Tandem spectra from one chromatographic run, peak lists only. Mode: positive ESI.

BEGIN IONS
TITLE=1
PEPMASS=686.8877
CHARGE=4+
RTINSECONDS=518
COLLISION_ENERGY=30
686.892 100
795.460 85
770.407 82
795.949 75
682.881 48
932.044 42
931.525 41
771.402 40
655.374 36
759.947 35
655.118 32
696.391 32
682.641 32
760.439 31
END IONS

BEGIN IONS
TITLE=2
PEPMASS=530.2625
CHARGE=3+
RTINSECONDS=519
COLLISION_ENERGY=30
136.076 100
177.087 84
235.145 71
665.336 55
627.808 49
267.135 44
636.309 33
636.827 28
263.138 26
287.151 25
628.302 24
166.085 24
682.375 22
120.081 22
END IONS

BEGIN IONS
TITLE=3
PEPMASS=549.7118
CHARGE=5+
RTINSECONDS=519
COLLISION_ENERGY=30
770.407 100
621.353 61
641.358 61
621.692 48
771.402 45
795.460 44
795.951 40
695.889 39
742.411 36
759.947 34
696.398 32
659.045 25
512.321 24
642.365 23
END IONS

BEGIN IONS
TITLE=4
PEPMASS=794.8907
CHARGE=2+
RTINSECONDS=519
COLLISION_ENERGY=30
636.307 100
136.076 77
665.333 73
627.805 66
636.809 55
628.297 54
177.086 35
692.858 29
641.810 29
1271.606 28
908.481 28
666.349 27
684.341 27
287.151 26
END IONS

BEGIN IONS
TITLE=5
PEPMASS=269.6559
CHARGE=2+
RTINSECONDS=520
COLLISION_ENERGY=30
69.860 100
129.102 96
86.097 86
104.053 73
136.062 43
56.051 42
165.091 36
97.102 33
120.081 32
84.082 32
123.080 29
137.066 28
360.196 28
57.071 26
END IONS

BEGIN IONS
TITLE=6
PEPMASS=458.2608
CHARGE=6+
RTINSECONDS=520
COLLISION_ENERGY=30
253.167 100
512.319 67
270.195 61
795.457 58
641.363 53
770.409 50
696.400 49
695.895 42
795.953 36
621.355 36
573.327 35
742.416 35
466.273 34
672.889 34
END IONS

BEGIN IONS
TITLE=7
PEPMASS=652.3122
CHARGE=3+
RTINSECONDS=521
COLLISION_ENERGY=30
314.137 100
205.064 75
526.271 71
663.341 65
261.157 53
187.054 51
996.494 47
777.886 45
826.900 44
286.124 41
240.134 39
275.123 39
199.109 39
769.862 39
END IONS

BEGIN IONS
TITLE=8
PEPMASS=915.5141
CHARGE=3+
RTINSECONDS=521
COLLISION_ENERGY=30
915.511 100
873.161 37
910.172 32
872.817 31
873.478 25
910.507 24
873.819 17
909.840 15
910.849 13
867.496 10
253.164 8
867.147 7
1238.175 6
1238.671 6
END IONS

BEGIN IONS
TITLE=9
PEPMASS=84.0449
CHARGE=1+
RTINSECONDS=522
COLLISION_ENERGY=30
84.045 100
56.051 20
55.055 6
70.928 1
71.953 1
56.966 1
END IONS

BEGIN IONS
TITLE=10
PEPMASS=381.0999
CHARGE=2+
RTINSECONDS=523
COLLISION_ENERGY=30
160.043 100
298.052 24
231.044 19
114.038 18
177.033 16
217.063 13
130.049 10
176.072 9
235.022 9
220.042 7
161.047 5
295.075 4
END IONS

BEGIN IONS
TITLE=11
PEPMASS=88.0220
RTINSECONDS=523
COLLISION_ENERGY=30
70.066 100
72.999 10
69.071 8
56.051 4
END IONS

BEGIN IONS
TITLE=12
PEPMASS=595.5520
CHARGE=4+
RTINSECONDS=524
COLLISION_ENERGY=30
518.274 100
562.785 63
631.989 62
554.274 48
765.404 41
563.280 41
677.348 38
619.318 37
946.983 36
761.402 36
554.768 35
576.780 33
568.270 33
631.661 33
END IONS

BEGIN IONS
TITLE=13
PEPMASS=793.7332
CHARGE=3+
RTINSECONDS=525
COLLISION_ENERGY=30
1114.556 100
562.783 61
554.270 52
1115.575 48
518.277 47
1227.661 33
956.503 30
563.278 29
619.318 24
1027.538 23
756.423 22
761.397 22
554.768 20
1228.635 18
END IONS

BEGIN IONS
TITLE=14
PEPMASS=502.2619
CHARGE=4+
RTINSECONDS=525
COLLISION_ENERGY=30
569.259 100
226.118 49
504.300 49
244.129 47
147.112 39
213.088 37
849.523 36
587.423 33
468.785 29
260.199 29
1007.595 25
861.484 24
620.313 23
215.138 22
END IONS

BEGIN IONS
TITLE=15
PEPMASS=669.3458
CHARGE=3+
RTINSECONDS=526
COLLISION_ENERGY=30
226.118 100
886.372 86
1007.591 74
244.130 70
530.198 55
936.565 51
213.087 43
1008.597 33
569.261 31
773.317 30
937.547 30
702.453 27
849.523 25
587.423 25
END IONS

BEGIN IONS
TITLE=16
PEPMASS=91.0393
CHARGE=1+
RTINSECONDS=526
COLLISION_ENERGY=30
72.081 100
59.031 33
73.047 15
77.042 13
70.066 11
65.039 4
END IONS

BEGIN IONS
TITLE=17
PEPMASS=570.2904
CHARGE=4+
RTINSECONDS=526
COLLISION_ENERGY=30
407.853 100
568.270 73
476.731 61
358.671 60
264.418 58
296.540 57
170.035 54
END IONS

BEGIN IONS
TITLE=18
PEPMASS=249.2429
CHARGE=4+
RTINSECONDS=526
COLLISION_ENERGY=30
140.144 100
464.417 24
358.342 18
576.544 14
302.280 12
141.147 8
465.425 8
603.560 7
161.096 7
358.845 6
490.436 5
577.543 5
245.722 4
70.539 4
END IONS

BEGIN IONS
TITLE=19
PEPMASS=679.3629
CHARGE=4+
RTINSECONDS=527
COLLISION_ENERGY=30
200.139 100
247.130 70
1203.665 51
1079.581 50
844.426 48
574.788 42
430.233 42
235.409 41
1071.052 34
517.251 34
600.310 33
719.368 32
231.585 32
1066.512 31
END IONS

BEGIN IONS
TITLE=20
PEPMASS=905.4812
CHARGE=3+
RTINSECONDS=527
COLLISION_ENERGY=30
200.140 100
1203.665 80
301.186 52
949.448 44
844.426 40
247.130 39
633.351 36
813.929 34
772.421 32
1204.656 31
1104.600 30
2659.317 30
430.233 29
231.124 29
END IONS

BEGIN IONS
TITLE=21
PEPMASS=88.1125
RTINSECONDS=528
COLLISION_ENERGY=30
70.066 100
72.999 10
56.051 4
END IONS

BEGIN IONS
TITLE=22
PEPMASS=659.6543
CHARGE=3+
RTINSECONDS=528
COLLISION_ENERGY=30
1114.553 100
136.076 64
956.506 58
1115.581 56
226.118 50
756.423 39
814.389 35
1027.545 32
885.473 31
251.106 29
800.399 29
1227.659 29
750.302 27
209.092 27
END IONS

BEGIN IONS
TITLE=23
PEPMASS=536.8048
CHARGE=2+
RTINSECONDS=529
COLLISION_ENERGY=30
183.149 100
634.353 95
86.097 81
749.375 49
211.144 43
326.174 42
438.231 32
635.351 31
480.265 29
862.468 25
129.102 24
147.113 21
367.195 17
750.385 15
END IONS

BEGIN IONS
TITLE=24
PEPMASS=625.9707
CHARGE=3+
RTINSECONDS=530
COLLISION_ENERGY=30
1013.537 100
136.076 74
129.102 64
655.376 56
855.448 54
1014.517 49
784.408 44
226.118 43
926.482 39
750.307 35
1126.617 35
856.446 33
588.247 30
361.659 29
END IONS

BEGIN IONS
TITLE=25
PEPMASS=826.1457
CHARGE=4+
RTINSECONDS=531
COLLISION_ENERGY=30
246.076 100
263.101 85
280.129 79
663.357 57
396.225 54
853.056 49
2856.705 43
592.314 42
815.384 42
242.148 41
762.440 38
1019.531 35
1159.041 35
325.187 33
END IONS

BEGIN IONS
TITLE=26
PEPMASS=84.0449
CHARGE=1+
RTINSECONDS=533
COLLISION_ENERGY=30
84.045 100
56.050 17
55.055 8
70.962 1
END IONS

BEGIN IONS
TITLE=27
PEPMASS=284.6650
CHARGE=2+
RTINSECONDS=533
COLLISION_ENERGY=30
120.081 100
287.150 35
72.082 28
421.252 26
304.177 24
166.087 15
121.084 8
422.262 6
375.248 6
69.847 6
404.229 4
288.155 4
END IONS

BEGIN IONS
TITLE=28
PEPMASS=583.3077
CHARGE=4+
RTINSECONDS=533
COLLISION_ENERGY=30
716.410 100
717.413 31
228.135 29
886.523 25
171.114 16
358.709 15
815.467 14
1014.605 12
1203.549 11
887.530 10
299.173 10
894.457 9
699.387 8
976.387 8
END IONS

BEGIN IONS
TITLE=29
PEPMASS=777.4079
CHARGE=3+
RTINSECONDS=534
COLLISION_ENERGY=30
716.410 100
228.134 50
886.523 35
717.411 34
815.470 21
299.173 20
1014.604 19
313.224 16
887.523 15
171.114 15
959.992 13
996.012 12
1203.543 12
995.507 11
END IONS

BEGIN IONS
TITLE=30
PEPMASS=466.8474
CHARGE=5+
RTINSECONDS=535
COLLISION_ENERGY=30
716.410 100
717.414 34
886.526 23
358.703 19
171.113 14
619.347 14
699.373 14
175.089 12
815.473 11
487.238 11
228.134 10
299.168 10
1779.414 10
413.537 9
END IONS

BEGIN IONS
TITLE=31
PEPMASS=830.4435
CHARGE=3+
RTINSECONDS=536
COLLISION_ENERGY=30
359.153 100
230.115 72
358.175 51
1104.632 41
262.105 34
213.088 30
769.435 28
1005.571 25
1462.803 25
1463.774 24
906.486 24
186.124 22
1105.611 21
1006.560 20
END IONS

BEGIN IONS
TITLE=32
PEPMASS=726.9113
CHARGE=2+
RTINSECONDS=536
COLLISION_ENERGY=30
753.500 100
754.500 36
129.102 35
187.108 33
330.131 32
215.102 23
938.610 17
1052.643 14
186.124 12
283.141 12
939.620 10
301.116 7
726.912 7
1123.682 7
END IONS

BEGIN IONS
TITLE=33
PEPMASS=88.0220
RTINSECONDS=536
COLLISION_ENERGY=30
70.066 100
72.999 9
69.071 8
END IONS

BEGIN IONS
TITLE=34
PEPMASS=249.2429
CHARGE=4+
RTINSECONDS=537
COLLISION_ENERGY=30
140.144 100
464.417 28
358.342 25
576.545 17
141.147 12
358.845 9
161.096 9
105.034 9
302.284 9
603.560 7
577.543 7
465.415 7
302.783 6
490.436 6
END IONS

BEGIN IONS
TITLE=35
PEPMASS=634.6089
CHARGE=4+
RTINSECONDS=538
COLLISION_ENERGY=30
759.412 100
731.412 94
609.820 57
887.528 53
366.209 50
470.262 43
732.426 32
610.325 32
479.258 29
688.383 28
262.120 27
460.221 26
559.307 25
538.799 24
END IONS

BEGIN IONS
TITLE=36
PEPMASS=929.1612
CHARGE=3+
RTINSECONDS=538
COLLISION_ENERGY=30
200.139 100
201.088 68
231.124 33
1203.665 30
1204.656 29
844.426 29
1029.546 28
1020.550 27
387.190 27
417.182 25
1104.566 24
949.448 24
633.336 24
1302.700 23
END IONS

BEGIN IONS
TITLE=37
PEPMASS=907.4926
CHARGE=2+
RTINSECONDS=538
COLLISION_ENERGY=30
787.435 100
230.115 55
358.174 43
788.444 33
599.321 25
486.236 22
670.361 17
323.172 15
313.188 11
214.154 11
341.147 10
458.242 10
1073.584 10
471.260 9
END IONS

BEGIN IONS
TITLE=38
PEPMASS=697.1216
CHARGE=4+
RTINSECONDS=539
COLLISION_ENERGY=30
201.088 100
200.139 58
1203.665 26
633.336 26
229.118 20
1090.564 19
574.802 17
949.448 17
417.173 16
673.337 13
844.426 13
1204.656 13
1029.546 12
1126.581 12
END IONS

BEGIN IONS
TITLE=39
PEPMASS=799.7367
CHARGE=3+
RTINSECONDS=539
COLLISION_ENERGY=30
276.133 100
187.145 100
277.119 85
166.086 67
212.104 66
1002.608 49
579.364 48
889.538 47
216.099 41
231.114 39
431.267 39
462.279 36
313.151 28
675.396 27
END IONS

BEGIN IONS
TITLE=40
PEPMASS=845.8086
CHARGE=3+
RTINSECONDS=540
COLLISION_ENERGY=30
759.410 100
887.529 57
609.824 54
610.325 54
731.412 53
1087.632 34
760.427 33
659.855 29
1218.657 28
470.252 28
199.109 26
414.744 26
428.739 24
988.576 24
END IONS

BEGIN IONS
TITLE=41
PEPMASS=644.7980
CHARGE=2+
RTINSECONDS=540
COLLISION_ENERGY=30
244.093 100
148.061 99
219.097 86
357.142 80
229.081 51
114.055 47
246.109 34
470.229 32
553.263 27
133.061 27
130.050 25
101.072 24
231.099 22
682.308 16
END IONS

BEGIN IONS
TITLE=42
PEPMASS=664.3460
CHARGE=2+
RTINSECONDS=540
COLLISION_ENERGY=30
229.118 100
201.122 99
628.380 87
300.157 68
929.468 60
814.440 60
629.383 23
143.118 22
815.458 20
1028.525 20
1099.576 20
930.462 19
171.113 13
424.269 10
END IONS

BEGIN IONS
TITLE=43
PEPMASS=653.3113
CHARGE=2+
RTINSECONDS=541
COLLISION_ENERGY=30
244.093 100
148.061 95
357.142 80
219.098 69
229.082 57
470.223 46
129.102 37
114.055 35
246.109 34
130.051 34
110.072 25
903.232 19
288.025 18
575.246 18
END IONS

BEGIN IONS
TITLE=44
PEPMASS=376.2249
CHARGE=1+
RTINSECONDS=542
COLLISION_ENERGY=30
217.136 100
172.115 33
104.053 20
86.097 19
245.185 8
218.142 6
END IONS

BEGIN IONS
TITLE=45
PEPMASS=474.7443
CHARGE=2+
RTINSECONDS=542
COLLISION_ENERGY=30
170.060 100
159.092 84
487.238 48
86.097 44
70.066 37
356.146 36
132.081 34
227.101 33
129.102 22
243.133 20
289.136 16
102.056 16
445.223 14
130.066 13
END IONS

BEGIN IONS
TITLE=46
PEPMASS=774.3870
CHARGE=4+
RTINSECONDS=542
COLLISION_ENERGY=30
247.130 100
993.990 97
994.496 96
862.445 85
844.426 63
994.994 57
221.129 46
901.458 45
845.428 43
907.806 41
863.453 41
431.726 39
486.229 39
907.469 37
END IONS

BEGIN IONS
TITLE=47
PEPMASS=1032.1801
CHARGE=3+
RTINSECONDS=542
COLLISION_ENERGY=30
862.438 100
1028.544 69
938.473 61
950.476 61
844.426 60
993.993 54
901.458 53
1118.058 52
491.261 48
247.127 47
845.428 47
221.129 44
1050.540 43
902.460 42
END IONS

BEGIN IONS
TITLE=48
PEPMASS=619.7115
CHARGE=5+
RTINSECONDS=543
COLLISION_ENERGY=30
247.130 100
862.444 99
921.474 72
929.969 72
938.964 57
938.473 56
967.487 56
2663.223 54
431.726 46
567.295 45
364.976 43
401.202 39
250.540 36
245.689 36
END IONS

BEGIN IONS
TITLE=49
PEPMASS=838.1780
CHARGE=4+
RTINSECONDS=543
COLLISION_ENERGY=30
752.726 100
753.060 79
753.392 72
1094.529 28
328.149 20
1002.511 18
935.161 17
968.825 17
1048.851 17
530.243 15
968.515 15
1026.513 15
512.233 15
429.202 14
END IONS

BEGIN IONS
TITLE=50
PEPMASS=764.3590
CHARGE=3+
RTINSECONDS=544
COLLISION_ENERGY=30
191.118 100
219.113 89
189.122 25
706.318 22
1688.641 21
334.139 19
2062.752 19
1543.068 18
629.289 18
315.169 17
244.129 16
678.319 16
242.259 15
486.932 15
END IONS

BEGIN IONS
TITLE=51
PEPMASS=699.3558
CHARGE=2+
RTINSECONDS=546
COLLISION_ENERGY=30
129.102 100
591.251 68
186.124 67
817.427 55
874.442 52
136.076 51
583.300 48
1002.530 42
891.464 38
574.294 38
235.144 36
704.333 30
583.808 23
789.416 23
END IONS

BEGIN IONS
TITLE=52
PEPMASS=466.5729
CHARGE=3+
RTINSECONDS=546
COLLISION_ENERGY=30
591.252 100
592.262 29
129.102 22
186.123 18
704.332 17
349.187 13
134.045 13
581.292 11
331.174 11
136.076 10
263.138 9
448.261 8
235.145 8
462.270 8
END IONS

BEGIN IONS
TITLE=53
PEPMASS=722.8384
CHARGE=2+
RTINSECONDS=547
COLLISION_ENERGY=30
120.081 100
1050.487 63
217.133 51
1078.494 44
350.173 39
1094.512 35
245.127 31
1051.493 31
1007.454 31
1079.501 25
177.102 20
334.139 16
253.118 16
1095.500 15
END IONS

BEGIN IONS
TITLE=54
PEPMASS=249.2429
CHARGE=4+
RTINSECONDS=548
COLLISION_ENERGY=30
140.144 100
464.417 24
358.343 18
576.549 13
302.280 12
358.845 10
70.617 10
141.147 10
245.722 7
109.101 7
161.096 7
465.415 6
204.140 6
577.543 6
END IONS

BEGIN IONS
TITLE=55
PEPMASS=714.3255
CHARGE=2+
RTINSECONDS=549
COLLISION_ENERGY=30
120.081 100
217.133 50
1050.489 50
245.131 35
350.172 31
1051.489 29
1078.485 26
1094.509 23
1007.456 22
1079.495 18
177.102 18
936.418 15
979.451 14
253.118 14
END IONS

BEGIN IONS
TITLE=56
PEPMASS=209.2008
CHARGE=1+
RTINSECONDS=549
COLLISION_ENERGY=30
209.200 100
149.059 5
127.123 3
107.086 3
191.143 3
135.117 2
58.066 2
163.113 2
121.102 2
97.065 2
167.107 2
151.075 2
72.947 1
139.111 1
END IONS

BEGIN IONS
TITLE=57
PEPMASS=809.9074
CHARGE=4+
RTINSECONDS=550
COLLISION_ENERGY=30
1004.509 100
993.991 92
994.492 79
247.131 76
995.003 72
998.167 52
985.487 51
986.515 49
1005.505 42
938.473 42
502.767 41
901.458 40
230.151 38
930.453 36
END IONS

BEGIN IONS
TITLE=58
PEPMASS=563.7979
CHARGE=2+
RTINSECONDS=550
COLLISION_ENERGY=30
86.097 100
136.075 49
89.060 48
133.086 46
129.102 33
120.081 24
768.365 22
229.118 22
207.113 20
87.056 16
200.139 15
246.146 14
166.087 13
212.091 12
END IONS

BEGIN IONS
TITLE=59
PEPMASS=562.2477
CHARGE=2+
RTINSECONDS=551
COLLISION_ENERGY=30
120.081 100
86.097 90
166.086 90
110.072 46
281.114 38
235.108 18
229.121 15
295.102 14
246.076 14
129.102 14
383.331 12
187.108 12
84.081 12
142.386 12
END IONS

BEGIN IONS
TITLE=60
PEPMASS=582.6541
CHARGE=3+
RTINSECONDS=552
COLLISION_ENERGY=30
751.396 100
737.392 83
751.886 77
737.887 75
624.344 38
602.826 37
738.402 35
638.337 34
752.398 32
638.841 30
132.102 27
227.102 23
624.851 23
589.331 16
END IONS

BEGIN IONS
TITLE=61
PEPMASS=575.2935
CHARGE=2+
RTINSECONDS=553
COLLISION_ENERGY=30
207.112 100
235.108 28
120.081 17
129.102 15
86.097 12
226.118 11
342.129 11
208.117 10
414.728 9
828.436 9
162.092 8
243.145 8
260.195 8
374.242 8
END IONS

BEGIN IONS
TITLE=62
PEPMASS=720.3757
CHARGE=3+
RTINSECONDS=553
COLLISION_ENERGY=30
311.122 100
1178.671 63
1179.671 38
1150.666 33
710.394 32
313.152 30
589.845 24
745.920 23
710.896 22
1151.660 20
242.112 17
746.419 17
312.129 15
1180.670 15
END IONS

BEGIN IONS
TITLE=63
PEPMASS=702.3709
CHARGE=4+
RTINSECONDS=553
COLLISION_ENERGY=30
354.139 100
662.852 92
266.163 92
336.128 77
822.086 74
482.235 64
231.171 60
850.434 58
239.113 55
310.112 54
662.594 52
318.119 49
663.357 49
816.068 48
END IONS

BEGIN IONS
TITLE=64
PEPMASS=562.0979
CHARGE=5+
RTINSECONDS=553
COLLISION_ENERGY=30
613.336 100
239.113 89
354.140 82
608.833 82
327.710 79
336.129 79
711.348 79
266.163 72
517.351 72
722.729 70
701.694 69
482.237 68
638.094 67
783.409 67
END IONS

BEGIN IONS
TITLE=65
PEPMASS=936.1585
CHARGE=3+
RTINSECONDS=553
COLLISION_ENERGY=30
354.139 100
482.236 82
266.163 81
336.128 80
1098.082 80
239.114 67
1163.616 66
529.374 64
962.988 61
1163.132 60
1098.595 57
310.114 56
1048.053 53
318.118 52
END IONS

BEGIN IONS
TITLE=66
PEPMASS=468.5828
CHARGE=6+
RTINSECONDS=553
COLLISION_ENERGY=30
327.210 100
517.351 96
239.114 94
889.966 89
418.283 86
711.348 80
690.030 79
698.322 79
195.088 77
439.233 76
336.129 75
482.237 74
487.268 73
608.584 73
END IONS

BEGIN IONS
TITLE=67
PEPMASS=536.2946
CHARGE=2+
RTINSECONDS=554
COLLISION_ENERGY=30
86.097 100
110.072 56
398.217 54
447.747 51
327.710 50
132.101 43
378.142 40
396.154 32
231.171 28
398.713 26
710.323 22
841.409 20
328.211 20
456.748 19
END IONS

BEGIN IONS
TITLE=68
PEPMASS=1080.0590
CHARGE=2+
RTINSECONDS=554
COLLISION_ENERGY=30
1178.671 100
1150.666 94
1179.670 62
311.122 61
1151.662 55
313.151 33
1822.041 22
1462.815 21
1735.956 19
1152.665 19
1821.006 17
981.439 17
1180.663 16
216.135 16
END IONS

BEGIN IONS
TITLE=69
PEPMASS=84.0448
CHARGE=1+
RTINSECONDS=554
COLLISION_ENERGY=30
84.045 100
56.050 20
55.055 16
END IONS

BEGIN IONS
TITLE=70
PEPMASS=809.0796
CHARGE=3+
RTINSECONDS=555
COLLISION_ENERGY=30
276.134 100
277.119 88
917.556 57
199.181 52
212.103 51
804.474 46
231.111 40
216.099 37
445.285 36
313.150 35
918.562 32
559.344 27
269.124 27
1030.653 27
END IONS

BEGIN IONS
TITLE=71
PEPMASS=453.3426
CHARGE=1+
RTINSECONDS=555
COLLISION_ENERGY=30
453.342 100
435.331 49
209.165 19
210.148 17
336.227 15
226.192 11
436.340 8
100.113 6
326.282 6
337.230 2
335.242 2
END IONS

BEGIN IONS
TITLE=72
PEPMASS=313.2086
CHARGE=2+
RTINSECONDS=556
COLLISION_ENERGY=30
89.060 100
133.086 80
86.097 50
177.113 21
80.055 20
102.068 16
124.081 13
91.055 10
155.098 10
242.150 9
87.045 8
73.029 6
146.094 5
149.023 4
END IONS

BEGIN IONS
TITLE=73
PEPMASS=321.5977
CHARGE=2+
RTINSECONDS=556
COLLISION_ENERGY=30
160.043 100
218.058 25
114.038 24
233.059 20
179.049 19
91.055 16
336.099 13
217.063 12
162.022 11
76.022 10
220.042 7
290.095 7
161.047 6
69.840 5
END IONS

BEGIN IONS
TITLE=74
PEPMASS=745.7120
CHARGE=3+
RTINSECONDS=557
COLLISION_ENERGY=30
295.131 100
290.099 92
403.141 76
385.137 75
971.523 75
971.007 69
201.088 64
272.088 61
957.515 59
957.011 57
935.994 53
516.226 52
935.482 52
1198.652 49
END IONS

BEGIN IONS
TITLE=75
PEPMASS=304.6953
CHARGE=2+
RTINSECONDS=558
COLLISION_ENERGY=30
89.060 100
133.086 54
102.068 18
80.055 18
124.081 12
73.029 11
111.118 10
88.076 9
177.113 9
70.241 7
169.087 7
87.045 6
90.064 5
146.064 5
END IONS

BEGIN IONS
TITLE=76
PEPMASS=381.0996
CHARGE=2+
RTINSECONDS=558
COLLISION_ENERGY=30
160.043 100
245.058 37
217.063 19
174.059 18
298.053 15
114.038 13
177.033 11
309.128 11
231.044 11
307.111 8
176.071 8
91.055 7
130.051 7
220.042 7
END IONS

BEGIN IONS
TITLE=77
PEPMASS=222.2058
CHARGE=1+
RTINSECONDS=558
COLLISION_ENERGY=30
177.129 100
178.123 74
149.023 55
58.066 55
103.076 44
123.080 29
163.115 24
119.051 23
152.934 21
67.101 19
END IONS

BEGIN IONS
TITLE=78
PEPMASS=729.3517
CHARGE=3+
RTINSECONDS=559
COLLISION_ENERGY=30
166.087 100
272.088 62
290.099 53
988.517 42
778.421 37
201.087 36
988.016 35
926.991 34
270.107 33
1217.649 30
1345.746 30
183.077 28
357.181 28
385.131 28
END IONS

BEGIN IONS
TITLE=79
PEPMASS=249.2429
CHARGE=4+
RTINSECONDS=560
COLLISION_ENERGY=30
140.144 100
464.416 24
358.342 16
302.284 13
576.544 12
358.845 9
161.096 9
141.147 8
465.425 8
603.560 7
359.348 5
490.436 5
351.300 5
204.137 5
END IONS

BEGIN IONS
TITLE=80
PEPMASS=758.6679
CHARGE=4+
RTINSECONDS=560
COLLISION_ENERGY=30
213.159 100
907.817 78
908.169 62
1276.177 53
1276.696 52
1024.551 50
907.495 50
1174.157 48
908.481 47
902.486 44
941.507 43
960.504 42
1173.623 41
864.465 38
END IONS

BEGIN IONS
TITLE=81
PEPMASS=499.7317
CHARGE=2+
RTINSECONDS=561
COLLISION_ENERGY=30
86.097 100
136.076 74
141.066 50
187.071 39
132.102 39
71.408 36
120.081 35
129.102 29
159.077 26
256.957 22
172.921 22
522.807 22
84.082 21
402.615 21
END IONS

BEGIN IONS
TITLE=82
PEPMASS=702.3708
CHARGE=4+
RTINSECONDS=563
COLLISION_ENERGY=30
354.140 100
336.129 87
662.855 87
197.128 85
822.430 64
231.171 61
637.834 56
266.159 56
822.072 55
239.114 54
821.759 52
706.318 50
812.433 49
698.304 48
END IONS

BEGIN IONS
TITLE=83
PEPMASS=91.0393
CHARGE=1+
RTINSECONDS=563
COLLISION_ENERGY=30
72.082 100
59.031 42
77.041 22
73.047 19
70.066 8
58.034 7
65.039 5
END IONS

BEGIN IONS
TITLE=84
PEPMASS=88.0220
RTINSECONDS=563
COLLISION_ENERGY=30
70.066 100
72.999 8
69.071 7
END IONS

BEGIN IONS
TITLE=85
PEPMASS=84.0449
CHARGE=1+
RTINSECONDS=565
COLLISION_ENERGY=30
84.045 100
56.051 20
55.055 18
71.952 1
END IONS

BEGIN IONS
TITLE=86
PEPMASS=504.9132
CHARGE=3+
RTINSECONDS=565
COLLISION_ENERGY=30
110.072 100
182.129 67
269.163 65
200.139 61
183.114 59
372.170 31
519.243 30
210.125 27
743.319 27
858.351 26
171.113 23
129.102 22
159.114 18
216.096 15
END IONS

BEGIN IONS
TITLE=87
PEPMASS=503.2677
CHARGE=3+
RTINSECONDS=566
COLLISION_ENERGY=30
110.072 100
129.102 55
269.162 47
237.134 34
120.081 14
166.061 11
209.140 10
931.424 7
220.110 7
251.151 7
156.076 7
994.498 7
773.317 6
164.803 6
END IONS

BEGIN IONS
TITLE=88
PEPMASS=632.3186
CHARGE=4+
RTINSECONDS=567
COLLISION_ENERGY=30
665.335 100
636.308 75
681.021 67
680.685 65
726.368 56
627.806 55
726.707 52
765.400 48
666.343 43
1021.012 40
641.793 38
287.149 37
251.106 37
681.343 37
END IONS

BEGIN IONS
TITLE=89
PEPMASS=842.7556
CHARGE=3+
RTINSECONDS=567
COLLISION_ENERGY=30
1114.554 100
1115.577 56
665.336 50
636.307 48
627.806 36
1227.659 33
1027.541 32
956.508 32
636.809 31
756.424 26
908.474 24
628.306 24
1116.566 22
1228.648 21
END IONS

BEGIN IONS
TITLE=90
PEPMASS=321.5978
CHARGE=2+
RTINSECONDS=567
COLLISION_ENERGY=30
160.043 100
114.038 26
218.058 25
233.059 20
91.055 20
179.049 18
217.063 16
336.100 13
162.021 12
76.022 12
220.042 8
308.089 7
290.096 6
176.071 6
END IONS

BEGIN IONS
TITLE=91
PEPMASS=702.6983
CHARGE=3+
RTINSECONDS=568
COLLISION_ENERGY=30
166.087 100
290.099 58
272.088 44
1363.717 39
1235.655 34
201.087 32
237.124 30
403.138 29
385.136 29
1364.716 25
864.463 25
1236.649 24
1106.584 24
997.532 22
END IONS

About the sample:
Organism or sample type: Homo sapiens
Instrument: Agilent 6545 QTOF
Preparation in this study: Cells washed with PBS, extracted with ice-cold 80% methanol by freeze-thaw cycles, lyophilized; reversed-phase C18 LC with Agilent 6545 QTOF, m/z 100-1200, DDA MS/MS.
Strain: MDA-MB-231
Extract: 80% methanol
Genotype: control (empty vector)
Material: breast cancer cells
This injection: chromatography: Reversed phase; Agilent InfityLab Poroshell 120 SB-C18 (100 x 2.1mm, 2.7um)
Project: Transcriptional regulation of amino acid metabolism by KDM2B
